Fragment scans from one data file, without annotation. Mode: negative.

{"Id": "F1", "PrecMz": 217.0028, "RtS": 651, "mass_to_charge": [217.003,59.014,174.992], "ab": [100,94,53]}

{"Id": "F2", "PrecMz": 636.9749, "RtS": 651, "mass_to_charge": [374.992,217.003,141.017,59.014,334.977,320.962,176.988,294.962,490.890,456.996], "ab": [100,91,20,19,7,7,6,6,4,4]}

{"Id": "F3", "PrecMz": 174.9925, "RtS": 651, "mass_to_charge": [59.014,174.992,132.982], "ab": [100,62,57]}

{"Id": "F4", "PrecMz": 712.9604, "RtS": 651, "mass_to_charge": [217.003,374.992,532.981,59.014,141.017,566.880,174.993,168.043,484.872,294.963], "ab": [100,85,40,22,13,6,4,4,3,3]}

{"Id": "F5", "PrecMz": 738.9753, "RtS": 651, "mass_to_charge": [334.978,492.967,574.970,176.988,217.003], "ab": [100,70,30,15,7]}

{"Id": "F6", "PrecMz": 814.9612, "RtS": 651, "mass_to_charge": [334.977,650.955,492.966,176.988,217.003,374.992], "ab": [100,65,47,15,13,4]}

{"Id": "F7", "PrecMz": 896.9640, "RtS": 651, "mass_to_charge": [334.977,650.955,492.966,217.003,176.988,732.959,374.992], "ab": [100,68,40,14,12,6,4]}

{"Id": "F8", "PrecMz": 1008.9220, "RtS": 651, "mass_to_charge": [294.962,452.952,610.940,217.003,141.017,768.929,334.977,59.014,374.992,926.918], "ab": [100,100,97,97,79,60,51,51,40,18]}

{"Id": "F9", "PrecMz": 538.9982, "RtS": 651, "mass_to_charge": [217.003,374.993,59.014], "ab": [100,86,3]}

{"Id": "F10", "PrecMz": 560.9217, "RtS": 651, "mass_to_charge": [217.003,59.014,320.962,141.017,334.977,299.006,176.988,478.950,478.989,320.997], "ab": [100,53,28,24,21,20,14,10,9,8]}

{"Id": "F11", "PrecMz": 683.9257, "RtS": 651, "mass_to_charge": [141.017,59.014,217.003,519.976,166.950,360.975,584.028,129.848,127.948,107.890], "ab": [100,99,46,17,14,13,11,11,10,10]}

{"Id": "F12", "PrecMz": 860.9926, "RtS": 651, "mass_to_charge": [374.992,532.981,217.003,614.984,59.014], "ab": [100,71,68,14,3]}
